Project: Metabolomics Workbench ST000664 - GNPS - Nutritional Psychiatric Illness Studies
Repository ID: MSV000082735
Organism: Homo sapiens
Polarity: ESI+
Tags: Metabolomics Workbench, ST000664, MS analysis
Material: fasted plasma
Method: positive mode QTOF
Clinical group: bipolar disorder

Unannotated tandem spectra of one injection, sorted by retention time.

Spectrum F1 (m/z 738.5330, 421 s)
{"mz_array": [187.1419,203.1823,280.3043,293.2841,361.2737,378.2768,484.2747,484.2954,597.5256,720.5450,738.5414], "intensity_array": [1,1,2,2,28,18,2,2,10,1,100]}

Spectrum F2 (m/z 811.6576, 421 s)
{"mz_array": [125.0004,184.0733,185.0760,525.3736,809.0029], "intensity_array": [8,100,39,4,19]}

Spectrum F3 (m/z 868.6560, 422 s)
{"mz_array": [184.0739,810.6001,868.6528], "intensity_array": [10,100,14]}

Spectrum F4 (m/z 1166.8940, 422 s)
{"mz_array": [184.0730,760.5851,761.5855,786.6000,787.6028,788.6047], "intensity_array": [9,44,26,100,44,4]}

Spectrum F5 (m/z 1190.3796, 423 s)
{"mz_array": [184.0730,749.5091,760.5839,782.5602,783.5756,786.5977,787.6040,808.5819,809.5880,810.6002,811.6023,832.5801,833.5795,1190.3831], "intensity_array": [9,7,17,5,6,100,18,97,13,31,8,5,4,38]}

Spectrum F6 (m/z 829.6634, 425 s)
{"mz_array": [184.0740,465.3463,506.3561,770.6066,771.6085,811.6738,829.6749], "intensity_array": [22,2,1,1,12,2,100]}

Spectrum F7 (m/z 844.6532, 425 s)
{"mz_array": [184.0742,786.5979,844.6505], "intensity_array": [12,100,14]}

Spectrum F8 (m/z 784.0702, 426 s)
{"mz_array": [184.0739,185.0759,724.4895,760.5893,761.5754], "intensity_array": [100,5,4,6,4]}

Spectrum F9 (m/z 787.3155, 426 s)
{"mz_array": [125.0007,184.0738,185.0764,785.0800], "intensity_array": [7,100,31,12]}

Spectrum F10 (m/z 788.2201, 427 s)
{"mz_array": [125.0008,184.0739,185.0771,186.0781], "intensity_array": [4,100,26,6]}

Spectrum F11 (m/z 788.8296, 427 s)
{"mz_array": [125.0003,184.0736,185.0768,186.0784,786.0738], "intensity_array": [5,100,52,25,12]}

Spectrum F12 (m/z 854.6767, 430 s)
{"mz_array": [184.0732,796.6140], "intensity_array": [13,100]}

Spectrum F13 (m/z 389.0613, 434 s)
{"mz_array": [116.9676,134.9790,195.0357,371.0547,389.0656], "intensity_array": [26,4,100,19,7]}

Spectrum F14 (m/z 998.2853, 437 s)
{"mz_array": [221.0844,223.0624,253.0889,266.9974,281.0534,297.0776,341.0200,355.0692,359.0285,371.1001,415.0444,429.0876,445.1187,503.1062,519.1353,725.1548,741.1857,834.5887,947.2314,963.2571,981.5694,998.2832], "intensity_array": [1,1,1,2,4,1,5,16,1,19,1,13,12,7,2,1,1,2,1,9,2,100]}

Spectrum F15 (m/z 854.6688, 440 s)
{"mz_array": [184.0726,796.6178,854.6650], "intensity_array": [11,100,17]}

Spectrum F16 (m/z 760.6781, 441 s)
{"mz_array": [184.0733,185.0765,742.6285,758.1853], "intensity_array": [100,23,7,5]}

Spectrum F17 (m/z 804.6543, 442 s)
{"mz_array": [184.0731,746.6048,804.6555], "intensity_array": [15,100,23]}

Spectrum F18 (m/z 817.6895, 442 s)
{"mz_array": [184.0733,758.5199,759.5615,759.6341,817.6776], "intensity_array": [37,5,10,100,71]}

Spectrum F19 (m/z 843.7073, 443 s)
{"mz_array": [184.0731,785.5844,785.6511], "intensity_array": [21,8,100]}

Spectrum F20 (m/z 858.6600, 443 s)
{"mz_array": [184.0731,675.5295,799.5260,800.6151], "intensity_array": [10,5,6,100]}

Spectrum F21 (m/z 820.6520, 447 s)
{"mz_array": [184.0752,762.6005], "intensity_array": [16,100]}

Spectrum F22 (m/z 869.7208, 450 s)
{"mz_array": [184.0734,811.6659,869.7177], "intensity_array": [17,100,17]}

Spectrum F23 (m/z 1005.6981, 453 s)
{"mz_array": [184.0736,810.5950,811.5908,811.6644,1005.6865], "intensity_array": [11,5,15,100,28]}

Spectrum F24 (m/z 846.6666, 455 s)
{"mz_array": [184.0738,788.6151,846.6617], "intensity_array": [11,100,21]}

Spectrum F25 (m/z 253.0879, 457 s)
{"mz_array": [59.0633,116.9688,134.9791,195.0369,253.0904], "intensity_array": [42,64,5,100,12]}

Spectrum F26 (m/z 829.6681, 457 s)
{"mz_array": [184.0738,770.6021,771.6100,788.6199,810.5958,829.6760], "intensity_array": [18,2,19,1,1,100]}

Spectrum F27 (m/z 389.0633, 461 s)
{"mz_array": [116.9680,195.0359,371.0522,389.0648], "intensity_array": [26,100,22,7]}

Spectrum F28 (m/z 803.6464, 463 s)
{"mz_array": [184.0732,185.0761,186.0785,605.6075,622.5939,623.6155,640.6194,641.4996,641.6237,736.5602,745.5739,759.5341,760.5265,773.6499,785.6014,788.6299,795.6172,795.6467,796.6254,801.0778,801.1161,803.6537], "intensity_array": [18,2,1,2,1,9,4,1,19,2,3,1,4,1,1,1,3,1,2,2,1,100]}

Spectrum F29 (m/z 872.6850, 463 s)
{"mz_array": [184.0731,814.6304], "intensity_array": [12,100]}

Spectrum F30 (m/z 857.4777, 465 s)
{"mz_array": [184.0729,195.0358,799.6617,857.4818], "intensity_array": [17,44,100,81]}

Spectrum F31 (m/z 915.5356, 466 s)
{"mz_array": [195.0368,253.0893,721.5048,857.4822,915.5486], "intensity_array": [9,27,100,4,13]}

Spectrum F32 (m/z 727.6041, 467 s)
{"mz_array": [59.0625,253.0968,429.3604,612.5069,642.5017,642.5302,669.5003,686.4363,727.5964], "intensity_array": [13,1,1,1,5,2,2,18,100]}

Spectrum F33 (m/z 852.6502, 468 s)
{"mz_array": [184.0723,793.5638,793.5909,794.5992,809.5398,852.6468], "intensity_array": [9,2,1,26,1,100]}

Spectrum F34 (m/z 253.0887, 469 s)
{"mz_array": [59.0631,116.9685,134.9791,195.0364,253.0896], "intensity_array": [41,64,6,100,10]}

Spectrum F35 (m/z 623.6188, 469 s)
{"mz_array": [59.0629,195.0354,325.2784,326.2719,371.0493,371.0653,429.0958,429.3752,565.5658,565.5990,588.4977,621.6436,623.6196], "intensity_array": [13,11,2,1,2,2,2,1,3,1,3,2,100]}

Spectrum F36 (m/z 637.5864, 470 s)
{"mz_array": [337.2737,338.2776,339.2888,340.2928,602.5217,620.5335], "intensity_array": [14,17,17,19,100,16]}

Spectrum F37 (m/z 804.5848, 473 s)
{"mz_array": [184.0731,385.2756,420.3230,621.4854,663.5670,745.4824,746.6021,750.5661,761.5328,787.6775,794.6238,799.6664,804.5814], "intensity_array": [16,12,7,4,7,4,44,2,3,3,3,6,100]}

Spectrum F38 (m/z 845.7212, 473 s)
{"mz_array": [184.0735,787.6644,845.7189], "intensity_array": [18,100,14]}

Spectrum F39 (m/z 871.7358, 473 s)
{"mz_array": [184.0735,813.6801,871.7344], "intensity_array": [17,100,13]}

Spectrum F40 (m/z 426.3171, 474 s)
{"mz_array": [81.0685,86.0966,118.9200,136.9295,162.9462,222.0168,240.0398,264.2702,294.1957,307.2054,321.2065,396.7899,404.3151,411.3124,417.3157,426.3212], "intensity_array": [1,2,1,2,13,4,1,13,1,2,2,1,1,1,16,100]}

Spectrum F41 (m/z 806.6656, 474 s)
{"mz_array": [184.0737,361.2736,387.2891,446.3345,665.5875,748.6186], "intensity_array": [22,11,4,9,13,100]}

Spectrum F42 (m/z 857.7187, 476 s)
{"mz_array": [184.0723,799.6623,857.7115], "intensity_array": [15,100,14]}

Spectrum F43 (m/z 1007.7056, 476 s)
{"mz_array": [184.0738,813.6841,1007.7119], "intensity_array": [12,100,21]}

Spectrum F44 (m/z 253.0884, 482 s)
{"mz_array": [59.0631,116.9685,134.9787,195.0363,253.0903], "intensity_array": [42,64,6,100,11]}

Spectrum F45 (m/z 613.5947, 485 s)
{"mz_array": [313.2737,314.2773,339.2893,340.2928,578.5200,596.5305], "intensity_array": [37,38,34,42,100,9]}

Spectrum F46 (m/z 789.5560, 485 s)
{"mz_array": [184.0731,185.0764,186.0776,195.0357,789.5567], "intensity_array": [100,12,5,66,14]}

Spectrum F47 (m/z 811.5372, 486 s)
{"mz_array": [184.0730,217.0179,262.2516,617.5102,628.5925,631.6216,752.5823,787.6687,793.6695,809.6459], "intensity_array": [53,39,4,100,12,15,35,5,44,6]}

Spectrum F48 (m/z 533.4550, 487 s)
{"mz_array": [57.0740,59.0599,137.0924,179.1055,195.0319,195.0437,263.1627,338.2546,339.1325,339.1541,339.2506,390.9812,430.3702,436.3726,441.9890,449.3921,453.4036,472.9591,472.9787,473.9817,498.2734,533.4541], "intensity_array": [4,2,2,14,1,2,14,2,3,2,2,1,5,4,4,7,3,2,3,2,2,100]}

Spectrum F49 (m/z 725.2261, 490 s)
{"mz_array": [59.0627,195.0357,339.2961,427.0121,445.0085,448.9976,603.0265,616.3889,621.0382,643.5250,664.9979,666.4597,666.5105,725.2276], "intensity_array": [17,1,1,6,2,4,3,1,17,16,6,1,1,100]}

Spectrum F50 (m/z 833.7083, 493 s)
{"mz_array": [184.0729,650.5275,650.5657,650.5874,670.6733,774.5511,774.5842,775.6065,775.6461,833.7015], "intensity_array": [16,1,1,2,1,2,3,1,2,100]}

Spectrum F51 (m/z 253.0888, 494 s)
{"mz_array": [59.0629,116.9678,134.9785,195.0368,253.0918], "intensity_array": [41,68,5,100,10]}

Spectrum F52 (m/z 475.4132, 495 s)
{"mz_array": [107.0491,121.0631,149.0592,163.1101,167.0688,205.1216,419.3491,419.3851,475.4103], "intensity_array": [71,5,87,27,33,10,100,5,52]}

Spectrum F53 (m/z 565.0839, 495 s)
{"mz_array": [195.0358,329.0062,371.0532,565.0814], "intensity_array": [22,12,100,6]}

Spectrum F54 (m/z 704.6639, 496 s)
{"mz_array": [59.0626,184.0731,185.0762,262.2610,369.3463,450.9875,628.5700,628.6066,704.6671], "intensity_array": [9,12,1,1,1,2,3,4,100]}

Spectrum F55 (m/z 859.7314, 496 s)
{"mz_array": [184.0725,801.6801,859.7299], "intensity_array": [14,100,20]}

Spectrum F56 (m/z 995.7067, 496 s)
{"mz_array": [184.0729,801.6808,995.7034], "intensity_array": [13,100,29]}

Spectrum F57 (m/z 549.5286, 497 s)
{"mz_array": [107.0497,108.0528,149.0596,150.0626,163.1115,167.0700,168.0733,419.3516,420.3556,475.4142,476.4178,532.4794], "intensity_array": [20,5,49,18,7,27,10,32,89,20,100,20]}

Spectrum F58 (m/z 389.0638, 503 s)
{"mz_array": [116.9684,134.9785,195.0363,371.0514,389.0645], "intensity_array": [25,4,100,21,7]}

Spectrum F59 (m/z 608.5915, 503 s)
{"mz_array": [236.2368,250.2540,572.5774,590.5861], "intensity_array": [28,15,16,100]}

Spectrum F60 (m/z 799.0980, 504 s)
{"mz_array": [184.0734,217.0177,393.0350,411.0440,587.0487,605.0756,799.1038], "intensity_array": [7,49,5,100,8,33,19]}

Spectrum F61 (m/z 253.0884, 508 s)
{"mz_array": [59.0630,116.9682,134.9783,195.0360,253.0901], "intensity_array": [49,70,6,100,13]}

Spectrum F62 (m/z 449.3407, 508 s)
{"mz_array": [59.0626,116.9681,162.9502,195.0369,196.0422,197.0434,206.0421,207.0979,254.0854,255.0853,255.1796,272.9760,330.9333,364.8983,410.3362,419.3117,419.3319,428.3290,428.3561,428.8343,449.3414], "intensity_array": [100,9,10,24,12,8,6,8,15,11,8,7,12,5,8,6,27,30,17,9,73]}

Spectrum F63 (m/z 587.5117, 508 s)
{"mz_array": [59.0628,195.0365,264.2708,313.2683,314.2726,370.3646,535.8232,552.5347,587.5158], "intensity_array": [42,5,4,3,3,4,2,2,100]}
